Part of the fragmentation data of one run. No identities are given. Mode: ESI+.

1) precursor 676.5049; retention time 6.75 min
strong (>30%): 115.1085 117.0878 173.1514 175.1311 233.1745 365.1353
medium (5-30%): 99.0743 101.0923 174.1544 176.1345 231.1956 291.2193 337.1019 338.1057

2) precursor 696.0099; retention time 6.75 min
strong (>30%): 99.0769 101.0922 117.0878 173.1516 186.1204 214.1519 233.1715 247.8309 281.2464 371.2441 409.2716 447.2860 496.3317 696.0107

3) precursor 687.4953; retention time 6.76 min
strong (>30%): 108.0821 115.1081 117.0868 137.1041 173.1512 175.1305 185.1335 214.1537 231.1942 233.1730 243.1756 272.1944
medium (5-30%): 81.0256 115.0726

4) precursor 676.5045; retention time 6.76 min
strong (>30%): 115.1078 117.0871 173.1511 175.1313 233.1730 365.1362
medium (5-30%): 101.0943 115.0733 174.1550 176.1313 231.1929 281.2499 291.2199 337.1074

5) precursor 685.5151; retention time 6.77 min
strong (>30%): 81.0267 115.1076 117.0867 173.1518 175.1310 185.1349 214.1542 233.1748 243.1765
medium (5-30%): 108.0814 166.1257 231.1927 272.1985 291.2176

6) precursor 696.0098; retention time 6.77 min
strong (>30%): 117.0886 173.1517 185.1313 186.1213 438.2855 447.2881 467.3053 621.4186 679.4683 696.0093
medium (5-30%): 115.1089 267.1731 302.2025 438.7907

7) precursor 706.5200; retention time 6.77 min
strong (>30%): 117.0888 173.1522 175.1291 365.1353 702.9897 703.4963 704.4861
medium (5-30%): 108.0805 115.1065 233.1700 283.2653 702.4930 703.9958 704.9661

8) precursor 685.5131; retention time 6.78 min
strong (>30%): 81.0254 115.1077 117.0868 137.1044 173.1513 175.1303 185.1325 214.1545 233.1717 243.1763 272.1982
medium (5-30%): 108.0825 231.1941 291.2164

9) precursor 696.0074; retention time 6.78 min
strong (>30%): 115.1092 117.0868 166.1289 173.1522 214.1533 233.1762 243.1747 255.1537 389.2500 438.2925 505.3319 525.3569 693.5597 696.0048

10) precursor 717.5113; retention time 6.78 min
strong (>30%): 115.1089 117.0864 173.1521 185.1313 243.1757 269.2475 272.1973 714.5564 715.5626
medium (5-30%): 233.1788 281.2452 283.2614 359.2634 715.4967

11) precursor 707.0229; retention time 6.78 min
strong (>30%): 117.0866 173.1519 175.1303 233.1762 283.2637 365.1375 703.4952 704.9600 705.4720
medium (5-30%): 101.0925 115.1074 157.1214 291.2213 703.9868

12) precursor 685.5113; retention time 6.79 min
strong (>30%): 108.0821 115.1081 117.0867 173.1518 175.1312 185.1332 214.1547 231.1950 233.1727 243.1762
medium (5-30%): 81.0255 166.1263 272.1978 291.2185

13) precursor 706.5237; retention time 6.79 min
strong (>30%): 115.1073 117.0872 173.1538 175.1308 233.1747 291.2156 365.1356 702.9862 703.4947
medium (5-30%): 193.7719 283.2626 313.2066 366.1355 704.4589

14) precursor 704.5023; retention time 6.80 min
strong (>30%): 283.2611 365.1355 702.4908 702.9913
medium (5-30%): 101.0897 115.1070 117.0863 173.1487 175.1322 231.1932 232.1180 233.1693 366.1394 701.0010

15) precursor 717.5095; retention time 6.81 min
strong (>30%): 115.1088 117.0873 173.1513 214.1561 269.2452 272.1962 713.5543 714.5637
medium (5-30%): 81.0267 101.0928 175.1329 185.1323 243.1771 715.5564

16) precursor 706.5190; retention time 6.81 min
strong (>30%): 115.1099 117.0862 173.1517 175.1275 204.1536 233.1728 283.2611 365.1372 366.1359 702.9909 703.4935
medium (5-30%): 261.1318 291.2189 703.9904

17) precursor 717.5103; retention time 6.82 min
strong (>30%): 115.1077 173.1508 214.1490 243.1758 272.1974 713.5546 714.5514
medium (5-30%): 185.1318 231.1943 283.2629 325.2212 663.4556 715.4896 715.5571

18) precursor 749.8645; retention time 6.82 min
strong (>30%): 117.0872 137.1037 166.1277 175.1306 204.1499 233.1758 241.2154 269.2471 273.1855 283.2637 389.2604
medium (5-30%): 99.0766 157.1205 227.1972

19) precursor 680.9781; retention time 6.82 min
strong (>30%): 117.0875 175.1324 233.1730 337.1051 365.1375 680.9787
medium (5-30%): 99.0766 101.0922 108.0816 137.1035 166.1274 173.1509 231.1958 366.1383

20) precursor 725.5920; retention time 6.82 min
strong (>30%): 725.5900
medium (5-30%): 241.2128 269.2439 439.2275 495.2614 551.3287 607.3809 663.4524 664.4636 723.5707
weak (<5%): 117.0852 283.2606 678.5153 685.4448

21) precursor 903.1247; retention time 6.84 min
strong (>30%): 901.6212 903.1190
medium (5-30%): 87.0424 244.1648 267.1955 293.2013 476.8525 892.1232 899.6435 900.0936 900.1208 900.6516 901.1364 901.5226

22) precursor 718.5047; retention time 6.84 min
strong (>30%): 117.0860 214.1541 718.5026
medium (5-30%): 115.1090 175.1323 247.1591 253.2164 269.2455 283.2683 551.3224 663.4553 714.5605 716.0110 716.5201

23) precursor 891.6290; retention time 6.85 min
strong (>30%): 99.0753 101.0924 117.0854 175.1321 186.1207 215.1451 233.1740 244.1622 273.1831 301.2012 302.2121 887.5972 888.1004 888.6142

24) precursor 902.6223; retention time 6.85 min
strong (>30%): 902.6201
medium (5-30%): 233.1698 255.2290 291.2218 505.3247 899.1592 899.6458 900.1521 900.6371
weak (<5%): 101.0908 283.2552 607.4135 898.5560 898.5885

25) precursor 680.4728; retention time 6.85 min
strong (>30%): 337.1071 365.1357 680.4764
medium (5-30%): 87.0374 99.0754 108.0858 115.0707 115.1066 117.0866 137.1031 175.1315 233.1721 338.1068 366.1425

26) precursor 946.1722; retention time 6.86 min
strong (>30%): 255.2301 283.2644
medium (5-30%): 117.0880 133.0825 155.0976 159.1296 177.1089 284.2618 422.7190 715.5193 943.1680 943.6388 943.6890 944.3179

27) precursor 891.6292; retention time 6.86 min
strong (>30%): 117.0869 157.1188 175.1318 186.1251 215.1432 302.2075 621.4193 887.6055 888.0995
medium (5-30%): 99.0750 101.0916 273.1845 563.3773 888.5972

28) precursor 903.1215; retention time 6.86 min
strong (>30%): 901.6166 903.1245
medium (5-30%): 679.4585 900.1371 900.6409 901.1542
weak (<5%): 255.2310 283.2611 563.3737 898.7381 899.6889 900.8420 901.0964 901.5251

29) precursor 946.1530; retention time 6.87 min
strong (>30%): 255.2299 283.2631 946.1501
medium (5-30%): 117.0847 133.0828 146.0904 161.1175 221.1375 227.1984 291.2162 564.3229 943.1646 943.6608 944.1677

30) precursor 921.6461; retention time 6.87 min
strong (>30%): 255.2317 273.1878 283.2614
medium (5-30%): 117.0869 175.1330 186.1236 235.1650 256.2366 284.2674 302.2093 302.7128 389.2748 505.3663 679.4628

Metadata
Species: Homo sapiens
Instrument: maXis
Clinical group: healthy
Material: skin
Dataset: DrugMetabolism
Keywords: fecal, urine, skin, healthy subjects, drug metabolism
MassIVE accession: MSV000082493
